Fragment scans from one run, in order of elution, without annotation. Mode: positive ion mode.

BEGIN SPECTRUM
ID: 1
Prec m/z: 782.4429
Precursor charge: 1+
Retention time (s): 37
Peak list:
(256.820, 100)
(254.823, 61)
(258.817, 37)
(372.737, 32)
(314.778, 31)
(198.861, 25)
(374.733, 25)
(196.864, 24)
(80.947, 22)
(316.775, 17)
(432.692, 13)
(312.781, 13)
(430.695, 11)
(82.944, 8)
(370.741, 8)
(200.858, 6)
(376.728, 5)
(490.651, 4)
END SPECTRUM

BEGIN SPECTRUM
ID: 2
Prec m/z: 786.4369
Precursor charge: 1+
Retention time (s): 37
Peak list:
(258.817, 100)
(256.820, 75)
(316.774, 27)
(374.733, 27)
(198.862, 25)
(254.823, 25)
(80.947, 24)
(314.780, 21)
(200.860, 21)
(376.733, 17)
(318.774, 17)
(260.815, 17)
(434.689, 12)
(82.945, 12)
(372.735, 11)
(728.219, 11)
(274.869, 10)
(197.830, 10)
END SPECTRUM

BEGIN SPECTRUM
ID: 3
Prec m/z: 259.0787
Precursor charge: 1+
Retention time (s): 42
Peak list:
(259.078, 100)
(244.105, 5)
(80.947, 3)
(184.988, 3)
(223.048, 2)
(202.927, 2)
(82.944, 2)
(167.023, 1)
(149.012, 1)
(164.985, 1)
(213.089, 1)
(241.121, 1)
(140.904, 1)
END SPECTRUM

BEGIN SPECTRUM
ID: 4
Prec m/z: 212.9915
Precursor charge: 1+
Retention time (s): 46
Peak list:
(151.045, 100)
(133.034, 90)
(174.985, 7)
(156.050, 6)
(182.990, 5)
(201.001, 4)
(175.081, 3)
(156.974, 3)
(169.055, 3)
(174.060, 3)
(193.092, 3)
END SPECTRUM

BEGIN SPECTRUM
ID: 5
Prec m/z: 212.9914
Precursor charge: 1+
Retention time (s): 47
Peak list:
(151.045, 100)
(133.034, 91)
(174.985, 7)
(156.050, 6)
(182.990, 5)
(201.000, 4)
(174.061, 4)
(175.081, 3)
(193.091, 3)
(156.975, 2)
(169.056, 2)
(181.086, 2)
END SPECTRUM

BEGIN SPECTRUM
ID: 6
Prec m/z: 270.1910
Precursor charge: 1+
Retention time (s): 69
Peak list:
(197.091, 100)
(241.081, 79)
(226.131, 27)
(225.134, 20)
(252.085, 12)
(224.091, 11)
(167.084, 11)
(89.059, 10)
(101.059, 9)
(252.122, 9)
(126.091, 9)
(252.048, 6)
(56.913, 5)
(218.836, 5)
(239.101, 5)
(182.836, 5)
(211.106, 5)
(68.958, 5)
END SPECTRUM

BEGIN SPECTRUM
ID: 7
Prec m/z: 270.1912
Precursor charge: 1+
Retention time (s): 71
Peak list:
(197.092, 100)
(241.081, 69)
(226.131, 25)
(225.133, 18)
(101.059, 12)
(252.160, 11)
(252.085, 10)
(239.101, 9)
(195.111, 8)
(167.084, 8)
(252.123, 8)
(89.059, 7)
(210.113, 6)
(252.048, 5)
(178.084, 5)
(107.069, 4)
(196.095, 4)
(214.903, 4)
END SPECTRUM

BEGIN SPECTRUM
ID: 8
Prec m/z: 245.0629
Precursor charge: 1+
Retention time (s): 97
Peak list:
(245.063, 100)
(187.058, 2)
(143.118, 1)
(103.038, 1)
(112.086, 1)
(228.159, 1)
(188.127, 1)
(199.075, 1)
(227.105, 1)
(164.984, 1)
END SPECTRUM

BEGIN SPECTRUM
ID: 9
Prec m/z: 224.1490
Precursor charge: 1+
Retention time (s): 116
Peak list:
(206.079, 100)
(206.116, 72)
(178.085, 52)
(178.122, 33)
(206.044, 32)
(164.070, 28)
(178.049, 27)
(196.096, 27)
(162.053, 20)
(180.101, 20)
(206.153, 19)
(182.081, 19)
(164.106, 18)
(206.097, 14)
(188.106, 14)
(165.054, 13)
END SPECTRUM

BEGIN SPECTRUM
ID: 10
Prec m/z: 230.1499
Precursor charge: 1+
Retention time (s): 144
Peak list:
(230.151, 100)
(202.086, 2)
(198.149, 1)
(212.092, 1)
(184.097, 1)
END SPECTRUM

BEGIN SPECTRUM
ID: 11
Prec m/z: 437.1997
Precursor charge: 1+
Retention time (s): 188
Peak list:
(391.192, 100)
(419.136, 88)
(419.192, 62)
(420.122, 61)
(375.198, 61)
(349.181, 39)
(392.131, 38)
(420.169, 38)
(391.146, 37)
END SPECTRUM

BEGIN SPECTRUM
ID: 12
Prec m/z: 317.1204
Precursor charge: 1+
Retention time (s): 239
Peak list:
(317.120, 100)
(317.154, 10)
END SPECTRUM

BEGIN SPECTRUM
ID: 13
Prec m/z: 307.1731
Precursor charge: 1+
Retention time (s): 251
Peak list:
(185.136, 100)
(307.173, 72)
(186.139, 8)
END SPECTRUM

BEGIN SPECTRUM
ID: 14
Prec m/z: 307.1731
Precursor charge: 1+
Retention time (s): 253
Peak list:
(185.136, 100)
(307.173, 78)
(186.139, 8)
END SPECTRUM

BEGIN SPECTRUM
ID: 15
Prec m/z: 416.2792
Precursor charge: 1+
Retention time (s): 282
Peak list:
(416.283, 100)
(398.268, 52)
(274.216, 21)
(190.158, 7)
(380.257, 5)
(117.054, 5)
(398.164, 3)
(370.169, 3)
(138.127, 2)
(384.148, 2)
(177.151, 2)
(259.132, 2)
(398.123, 2)
(164.142, 2)
(352.156, 2)
(335.148, 2)
(188.143, 2)
(218.189, 1)
END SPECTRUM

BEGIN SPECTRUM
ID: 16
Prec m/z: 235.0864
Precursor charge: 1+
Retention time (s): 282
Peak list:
(235.087, 100)
(217.100, 2)
(151.039, 2)
(217.120, 2)
(175.111, 1)
(189.090, 1)
(175.075, 1)
(189.126, 1)
(207.116, 1)
(161.096, 1)
(111.053, 1)
(207.137, 1)
(179.071, 1)
(193.086, 1)
(220.126, 1)
(223.050, 1)
(147.117, 1)
(147.080, 1)
END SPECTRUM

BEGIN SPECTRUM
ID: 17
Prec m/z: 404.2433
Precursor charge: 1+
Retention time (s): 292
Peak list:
(344.221, 100)
(404.239, 95)
END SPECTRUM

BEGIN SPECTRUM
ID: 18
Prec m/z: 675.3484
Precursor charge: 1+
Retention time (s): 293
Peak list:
(675.347, 100)
(176.107, 29)
(601.346, 26)
(602.350, 12)
(177.110, 5)
(206.117, 3)
(234.112, 3)
(603.351, 2)
(293.149, 1)
(216.102, 1)
END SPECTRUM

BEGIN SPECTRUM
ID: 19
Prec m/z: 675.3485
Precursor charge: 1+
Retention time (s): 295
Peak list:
(675.347, 100)
(601.346, 24)
(176.107, 20)
(206.117, 3)
(234.112, 2)
(602.347, 2)
(493.168, 1)
(571.350, 1)
(208.242, 1)
(198.073, 1)
(229.951, 1)
(135.044, 1)
(201.090, 1)
(623.483, 1)
(185.160, 1)
(227.106, 1)
(179.846, 1)
(647.239, 1)
END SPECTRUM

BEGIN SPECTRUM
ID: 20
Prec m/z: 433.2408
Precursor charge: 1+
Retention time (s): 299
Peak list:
(433.241, 100)
(415.295, 28)
(361.183, 7)
(170.118, 6)
(196.133, 5)
(156.102, 4)
(415.180, 4)
(416.281, 3)
(415.139, 3)
(194.118, 3)
(203.143, 2)
(373.172, 2)
(351.160, 2)
(401.167, 2)
(387.185, 2)
(371.147, 2)
(369.171, 2)
(389.155, 2)
END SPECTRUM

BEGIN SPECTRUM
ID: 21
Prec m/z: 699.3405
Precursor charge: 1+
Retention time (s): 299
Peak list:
(699.344, 100)
(303.176, 15)
(302.174, 11)
(135.080, 9)
(240.197, 6)
(522.691, 6)
(305.153, 6)
(565.746, 6)
(177.972, 6)
(572.180, 6)
(625.215, 6)
(91.115, 6)
(162.986, 5)
(183.929, 5)
(552.571, 5)
(100.982, 5)
(186.961, 5)
(184.869, 5)
END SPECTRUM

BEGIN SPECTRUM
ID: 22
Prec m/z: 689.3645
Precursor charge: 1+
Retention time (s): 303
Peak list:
(689.363, 100)
(190.122, 28)
(248.128, 23)
(615.362, 20)
(220.133, 11)
(616.365, 8)
(191.126, 4)
(249.131, 3)
(307.166, 3)
(221.136, 1)
(533.280, 1)
END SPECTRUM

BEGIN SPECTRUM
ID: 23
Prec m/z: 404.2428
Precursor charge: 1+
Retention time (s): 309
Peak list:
(344.221, 100)
(345.224, 34)
(304.226, 10)
(305.230, 2)
(372.252, 2)
END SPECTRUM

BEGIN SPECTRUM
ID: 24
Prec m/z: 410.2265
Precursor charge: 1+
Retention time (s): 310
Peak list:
(392.216, 100)
(410.226, 12)
(393.219, 11)
(354.242, 5)
END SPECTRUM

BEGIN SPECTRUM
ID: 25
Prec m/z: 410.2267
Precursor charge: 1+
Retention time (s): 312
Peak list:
(392.216, 100)
(410.225, 56)
(354.242, 4)
END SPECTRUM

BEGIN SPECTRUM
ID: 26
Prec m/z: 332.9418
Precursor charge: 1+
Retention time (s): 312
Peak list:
(301.899, 100)
(315.158, 7)
(291.135, 6)
(315.125, 5)
(287.164, 5)
(289.898, 4)
(287.124, 4)
(301.115, 4)
(273.144, 3)
(269.152, 3)
(259.106, 3)
(259.132, 3)
(222.981, 3)
(255.137, 3)
(332.944, 2)
(269.116, 2)
(220.984, 2)
(273.119, 2)
END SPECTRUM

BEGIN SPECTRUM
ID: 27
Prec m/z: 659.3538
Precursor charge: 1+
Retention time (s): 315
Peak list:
(659.353, 100)
(176.107, 27)
(585.352, 22)
(586.356, 12)
(177.110, 4)
(206.117, 4)
(234.112, 4)
(587.354, 1)
(235.115, 1)
(207.122, 1)
END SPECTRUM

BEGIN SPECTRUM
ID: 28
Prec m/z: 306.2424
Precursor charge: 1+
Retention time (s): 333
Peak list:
(306.101, 100)
(306.042, 96)
(306.242, 37)
(305.037, 18)
(305.096, 12)
END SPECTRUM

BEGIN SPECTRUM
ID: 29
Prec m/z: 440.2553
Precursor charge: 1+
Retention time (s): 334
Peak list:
(408.229, 100)
(236.164, 10)
(422.215, 6)
(422.164, 6)
(154.086, 5)
(404.246, 4)
(119.086, 2)
END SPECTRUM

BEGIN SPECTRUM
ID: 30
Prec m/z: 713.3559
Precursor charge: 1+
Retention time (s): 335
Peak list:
(713.348, 100)
(135.081, 12)
(184.074, 11)
(456.120, 7)
(195.101, 7)
(153.055, 7)
(106.897, 7)
(114.897, 7)
(208.890, 6)
(698.710, 6)
(248.920, 6)
(348.401, 6)
(540.792, 6)
(625.726, 6)
(290.875, 6)
(135.968, 6)
(139.062, 6)
END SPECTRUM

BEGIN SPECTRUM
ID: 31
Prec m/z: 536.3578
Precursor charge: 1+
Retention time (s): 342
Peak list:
(536.361, 100)
(518.346, 22)
(519.350, 4)
(500.338, 4)
(474.319, 2)
(143.033, 2)
(239.057, 1)
(161.044, 1)
(482.327, 1)
(404.318, 1)
END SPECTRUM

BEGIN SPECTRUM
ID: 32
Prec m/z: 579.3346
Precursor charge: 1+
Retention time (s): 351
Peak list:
(579.341, 100)
(271.059, 10)
(135.079, 5)
(107.085, 5)
(507.274, 4)
(203.107, 4)
(147.043, 3)
(127.124, 3)
(561.188, 3)
(151.074, 3)
(184.073, 3)
(521.581, 3)
(209.080, 3)
(189.126, 3)
(434.053, 3)
(153.016, 3)
(123.080, 3)
(480.576, 3)
END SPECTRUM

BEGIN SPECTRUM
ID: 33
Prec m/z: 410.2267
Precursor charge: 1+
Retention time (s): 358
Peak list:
(410.227, 100)
(154.086, 1)
(372.252, 1)
(164.107, 1)
(236.164, 1)
(310.174, 1)
(208.132, 1)
(373.255, 1)
(129.028, 1)
END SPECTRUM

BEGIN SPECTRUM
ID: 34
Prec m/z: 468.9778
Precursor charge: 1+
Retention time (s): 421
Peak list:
(468.977, 100)
(174.067, 12)
(169.013, 6)
(175.075, 5)
(186.016, 2)
(326.951, 1)
(300.971, 1)
(342.073, 1)
(324.063, 1)
(176.078, 1)
END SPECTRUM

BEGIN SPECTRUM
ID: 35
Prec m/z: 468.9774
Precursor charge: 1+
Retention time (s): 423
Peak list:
(468.977, 100)
(174.067, 12)
(169.013, 6)
(175.075, 5)
(186.016, 2)
(342.073, 1)
(326.951, 1)
(300.972, 1)
(324.062, 1)
END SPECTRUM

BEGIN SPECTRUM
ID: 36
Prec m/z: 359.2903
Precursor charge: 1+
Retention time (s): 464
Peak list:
(226.216, 100)
(341.210, 4)
(341.172, 4)
(299.162, 3)
(327.158, 3)
(313.177, 3)
END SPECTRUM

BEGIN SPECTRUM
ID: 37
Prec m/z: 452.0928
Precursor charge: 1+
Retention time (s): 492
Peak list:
(153.128, 100)
(434.353, 52)
(112.111, 44)
(129.890, 31)
(438.048, 31)
(180.935, 31)
(445.802, 30)
(161.962, 29)
(391.776, 28)
(258.149, 28)
(127.121, 28)
(238.017, 28)
(372.850, 26)
(266.851, 26)
(88.969, 26)
(96.891, 25)
(190.181, 25)
(77.061, 25)
END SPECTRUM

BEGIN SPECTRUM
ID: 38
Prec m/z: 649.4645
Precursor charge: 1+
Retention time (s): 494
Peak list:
(649.468, 100)
(577.354, 23)
(184.072, 4)
(151.075, 3)
(234.861, 3)
(400.746, 3)
END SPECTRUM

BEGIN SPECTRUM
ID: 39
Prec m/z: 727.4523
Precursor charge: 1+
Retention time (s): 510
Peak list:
(695.424, 100)
(727.461, 58)
(677.415, 26)
(184.072, 8)
(623.309, 7)
(387.262, 6)
(513.339, 5)
(191.106, 5)
(207.136, 5)
(659.390, 5)
(139.074, 5)
(89.060, 4)
(161.096, 4)
(133.100, 4)
(233.154, 4)
(583.516, 4)
(173.095, 3)
(372.033, 3)
END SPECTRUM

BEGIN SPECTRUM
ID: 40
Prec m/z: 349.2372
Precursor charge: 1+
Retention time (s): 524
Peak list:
(257.189, 100)
(215.179, 69)
(349.238, 68)
(229.194, 55)
(239.179, 39)
(289.179, 26)
(173.132, 20)
(159.116, 16)
(275.200, 12)
(133.101, 12)
(331.195, 12)
(183.116, 11)
(213.163, 11)
(161.132, 11)
(117.054, 11)
(145.101, 10)
(331.227, 10)
(135.117, 10)
END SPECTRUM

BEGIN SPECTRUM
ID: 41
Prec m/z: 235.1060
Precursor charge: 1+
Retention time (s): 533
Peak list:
(235.106, 100)
(151.039, 53)
(111.053, 21)
(152.042, 3)
END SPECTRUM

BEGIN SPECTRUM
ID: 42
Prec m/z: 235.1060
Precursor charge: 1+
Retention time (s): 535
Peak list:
(235.105, 100)
(151.039, 45)
(111.053, 17)
END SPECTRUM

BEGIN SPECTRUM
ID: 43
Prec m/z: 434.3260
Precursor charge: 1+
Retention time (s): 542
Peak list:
(434.322, 100)
(112.112, 75)
(207.101, 41)
(416.314, 36)
(177.126, 4)
(390.200, 3)
(398.303, 3)
(117.054, 2)
(93.069, 2)
(390.880, 2)
(266.211, 2)
(332.223, 2)
(284.866, 2)
(84.118, 2)
(205.947, 2)
(322.146, 2)
(227.220, 2)
(211.254, 2)
END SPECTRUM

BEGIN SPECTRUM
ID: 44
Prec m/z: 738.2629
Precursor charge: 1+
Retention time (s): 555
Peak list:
(574.372, 100)
(576.388, 33)
(104.107, 7)
(400.232, 5)
(132.101, 5)
(440.262, 5)
(480.293, 4)
(610.344, 4)
(320.167, 2)
(374.214, 2)
(575.368, 2)
END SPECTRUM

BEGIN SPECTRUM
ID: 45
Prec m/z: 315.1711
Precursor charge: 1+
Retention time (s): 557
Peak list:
(315.171, 100)
(170.085, 94)
(154.108, 51)
(171.089, 7)
(114.961, 4)
(153.102, 4)
(186.165, 4)
(155.112, 4)
(181.086, 2)
(115.967, 2)
(116.974, 2)
END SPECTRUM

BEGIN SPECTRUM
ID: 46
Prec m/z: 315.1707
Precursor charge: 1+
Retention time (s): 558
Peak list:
(315.171, 100)
(170.085, 69)
(154.108, 37)
(171.089, 4)
(153.102, 3)
(186.165, 3)
(114.961, 3)
(155.112, 2)
(181.086, 2)
(283.114, 1)
END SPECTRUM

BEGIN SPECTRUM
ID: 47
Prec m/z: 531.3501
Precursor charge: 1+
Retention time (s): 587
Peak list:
(531.349, 100)
END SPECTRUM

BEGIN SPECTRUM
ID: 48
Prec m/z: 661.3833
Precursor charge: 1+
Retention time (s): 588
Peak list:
(173.132, 100)
(221.154, 97)
(171.117, 96)
(624.404, 92)
(623.401, 91)
(109.101, 86)
(104.107, 80)
(207.137, 74)
(390.251, 73)
(391.252, 56)
(179.784, 56)
(121.102, 53)
(549.278, 53)
(268.274, 52)
(177.995, 50)
(600.998, 50)
(170.951, 50)
(533.888, 50)
END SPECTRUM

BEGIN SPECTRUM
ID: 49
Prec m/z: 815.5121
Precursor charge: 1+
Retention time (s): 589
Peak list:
(815.510, 100)
(104.106, 1)
(184.073, 1)
(443.306, 1)
(132.102, 1)
END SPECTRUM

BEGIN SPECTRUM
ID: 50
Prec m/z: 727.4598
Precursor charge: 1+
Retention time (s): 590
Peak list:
(727.458, 100)
(727.619, 3)
(727.570, 3)
END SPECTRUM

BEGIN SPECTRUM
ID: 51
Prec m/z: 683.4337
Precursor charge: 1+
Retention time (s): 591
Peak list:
(683.432, 100)
END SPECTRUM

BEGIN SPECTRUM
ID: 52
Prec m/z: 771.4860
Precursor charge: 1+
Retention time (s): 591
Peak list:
(771.484, 100)
(184.073, 69)
(104.107, 3)
(86.096, 3)
END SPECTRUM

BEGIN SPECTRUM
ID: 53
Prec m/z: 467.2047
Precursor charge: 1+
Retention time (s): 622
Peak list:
(355.079, 100)
(467.204, 95)
(311.089, 51)
(198.964, 39)
(242.954, 32)
(356.082, 12)
(312.092, 6)
(224.943, 2)
END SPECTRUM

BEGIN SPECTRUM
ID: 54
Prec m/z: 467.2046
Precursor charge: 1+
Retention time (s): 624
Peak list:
(355.079, 100)
(467.204, 96)
(311.089, 54)
(198.964, 41)
(242.954, 32)
(356.082, 13)
(312.092, 6)
(224.944, 2)
END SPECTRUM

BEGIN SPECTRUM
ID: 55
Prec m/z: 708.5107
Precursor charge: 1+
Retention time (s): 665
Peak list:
(472.361, 100)
(446.346, 71)
(498.375, 70)
(236.150, 58)
(428.331, 38)
(510.094, 38)
(386.971, 36)
(551.329, 36)
(129.046, 35)
(81.978, 35)
(526.974, 35)
(191.186, 34)
(265.295, 33)
(351.400, 33)
END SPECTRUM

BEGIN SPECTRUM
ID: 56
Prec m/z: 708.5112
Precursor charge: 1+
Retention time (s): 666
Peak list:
(498.376, 100)
(551.323, 82)
(495.261, 77)
(472.359, 77)
(446.341, 53)
(236.148, 37)
(228.766, 29)
(454.351, 28)
(438.132, 27)
(474.212, 26)
(215.003, 22)
(355.926, 21)
(163.084, 20)
(288.750, 20)
(89.098, 20)
(136.932, 20)
(89.917, 19)
(58.982, 19)
END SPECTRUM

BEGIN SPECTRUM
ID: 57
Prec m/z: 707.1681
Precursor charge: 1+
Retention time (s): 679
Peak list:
(707.172, 100)
(423.194, 27)
(519.357, 25)
(533.372, 21)
(454.219, 19)
(438.780, 14)
(271.324, 14)
(54.067, 13)
(290.100, 13)
(570.198, 12)
(619.961, 12)
(51.066, 12)
(240.112, 12)
(214.171, 12)
(208.869, 12)
(481.299, 12)
(580.499, 12)
(362.340, 12)
END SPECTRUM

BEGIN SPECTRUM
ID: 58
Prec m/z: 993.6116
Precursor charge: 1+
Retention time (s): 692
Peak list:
(993.608, 100)
(481.275, 20)
(535.322, 19)
(681.378, 13)
(313.236, 10)
(536.322, 5)
(201.112, 5)
(482.274, 5)
(735.413, 4)
(682.372, 3)
(959.854, 3)
(87.015, 2)
(881.470, 2)
(183.102, 2)
(957.152, 2)
(674.834, 2)
(72.931, 2)
(287.873, 2)
END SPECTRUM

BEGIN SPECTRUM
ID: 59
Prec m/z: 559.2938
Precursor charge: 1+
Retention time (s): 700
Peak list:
(559.293, 100)
END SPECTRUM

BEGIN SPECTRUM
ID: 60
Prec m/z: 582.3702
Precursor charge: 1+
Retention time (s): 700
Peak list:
(306.097, 100)
(165.135, 88)
(330.285, 79)
(67.067, 76)
(79.899, 74)
(51.906, 69)
END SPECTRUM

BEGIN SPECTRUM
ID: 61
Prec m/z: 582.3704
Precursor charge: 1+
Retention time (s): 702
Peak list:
(537.311, 100)
(467.233, 86)
(397.155, 35)
(282.278, 12)
(327.075, 7)
(283.284, 7)
(344.334, 4)
(343.330, 4)
(326.323, 4)
(283.260, 3)
(71.084, 3)
(325.319, 3)
(327.307, 2)
END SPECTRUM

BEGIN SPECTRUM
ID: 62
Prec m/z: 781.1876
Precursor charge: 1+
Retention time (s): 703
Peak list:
(781.185, 100)
(508.653, 3)
(230.944, 3)
(247.096, 3)
(191.156, 3)
(491.896, 2)
(107.982, 2)
(472.568, 2)
(273.210, 2)
(707.462, 2)
(216.964, 2)
(441.756, 2)
(115.938, 2)
END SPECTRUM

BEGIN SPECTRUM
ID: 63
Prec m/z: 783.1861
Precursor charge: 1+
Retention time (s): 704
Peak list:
(783.183, 100)
(555.221, 2)
(227.200, 2)
(325.935, 2)
(744.068, 2)
(230.785, 2)
(299.118, 2)
(203.787, 2)
(116.894, 2)
(68.102, 2)
(296.140, 1)
(92.863, 1)
(51.938, 1)
END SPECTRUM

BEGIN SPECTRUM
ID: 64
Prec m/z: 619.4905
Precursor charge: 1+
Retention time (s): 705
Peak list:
(619.492, 100)
(339.177, 18)
(340.180, 1)
(157.981, 1)
(449.355, 1)
END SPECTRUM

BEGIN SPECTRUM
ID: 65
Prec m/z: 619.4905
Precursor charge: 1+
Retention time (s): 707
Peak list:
(619.495, 100)
(339.177, 15)
(324.307, 1)
(418.339, 1)
(259.267, 1)
(100.002, 1)
(224.738, 1)
(91.957, 1)
(156.160, 1)
(360.159, 1)
(58.024, 1)
(203.211, 1)
END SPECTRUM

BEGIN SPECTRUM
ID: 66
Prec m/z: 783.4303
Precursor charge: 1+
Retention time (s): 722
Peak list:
(555.219, 100)
(783.427, 45)
(556.222, 22)
(270.985, 10)
(273.179, 9)
(329.027, 5)
END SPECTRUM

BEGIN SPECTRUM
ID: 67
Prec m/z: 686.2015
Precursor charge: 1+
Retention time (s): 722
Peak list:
(361.025, 100)
(359.027, 87)
(360.028, 51)
(91.057, 45)
(239.094, 39)
(167.055, 33)
(357.067, 32)
(225.042, 27)
(355.069, 26)
(299.061, 20)
(241.092, 18)
(301.058, 15)
(356.070, 14)
(431.086, 13)
(149.044, 12)
(240.095, 12)
(285.009, 11)
(227.040, 10)
END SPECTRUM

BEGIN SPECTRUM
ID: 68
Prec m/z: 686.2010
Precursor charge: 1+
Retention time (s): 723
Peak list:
(361.025, 100)
(359.027, 92)
(360.028, 49)
(91.057, 46)
(239.094, 44)
(167.055, 32)
(357.067, 30)
(225.042, 28)
(355.069, 27)
(299.061, 21)
(241.091, 17)
(356.070, 15)
(301.059, 14)
(431.086, 13)
(240.095, 13)
(420.994, 11)
(285.008, 10)
(149.044, 10)
END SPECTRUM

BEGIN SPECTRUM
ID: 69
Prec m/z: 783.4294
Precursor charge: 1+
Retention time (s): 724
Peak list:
(555.219, 100)
(783.427, 47)
(556.222, 23)
(270.985, 11)
(273.179, 10)
(329.027, 5)
(288.996, 2)
END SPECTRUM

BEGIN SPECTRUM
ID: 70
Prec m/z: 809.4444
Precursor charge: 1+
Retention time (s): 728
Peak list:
(555.219, 100)
(809.442, 81)
(581.234, 56)
(270.986, 11)
(299.197, 8)
(273.179, 6)
(329.026, 5)
(230.992, 3)
(779.054, 3)
(207.987, 2)
(183.925, 2)
(241.278, 2)
(503.594, 2)
END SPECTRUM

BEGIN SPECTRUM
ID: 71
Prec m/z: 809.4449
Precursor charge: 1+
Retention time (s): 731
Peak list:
(555.219, 100)
(809.442, 76)
(581.235, 59)
(270.984, 19)
(299.194, 10)
(329.025, 8)
(273.180, 6)
(333.237, 3)
(479.285, 3)
END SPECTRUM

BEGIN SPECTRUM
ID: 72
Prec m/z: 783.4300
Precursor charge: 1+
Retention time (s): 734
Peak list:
(555.219, 100)
(783.426, 46)
(556.222, 20)
(270.985, 11)
(273.179, 10)
(329.027, 5)
END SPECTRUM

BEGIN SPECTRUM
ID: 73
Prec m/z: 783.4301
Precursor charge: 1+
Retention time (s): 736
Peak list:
(555.219, 100)
(783.427, 44)
(556.222, 21)
(270.985, 10)
(273.180, 8)
(329.026, 5)
(288.995, 2)
END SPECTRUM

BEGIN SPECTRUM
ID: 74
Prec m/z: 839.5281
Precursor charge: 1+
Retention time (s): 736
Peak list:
(483.292, 100)
(511.287, 94)
(663.494, 78)
(839.524, 74)
(555.291, 55)
(583.286, 44)
(351.230, 20)
(313.273, 15)
(495.269, 14)
(423.270, 13)
(199.021, 12)
(335.254, 12)
(407.251, 11)
(465.258, 8)
(539.283, 8)
(393.259, 8)
(467.297, 7)
(449.284, 6)
END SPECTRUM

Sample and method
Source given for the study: environmental samples
Instrument: LTQ Orbitrap Elite
Sample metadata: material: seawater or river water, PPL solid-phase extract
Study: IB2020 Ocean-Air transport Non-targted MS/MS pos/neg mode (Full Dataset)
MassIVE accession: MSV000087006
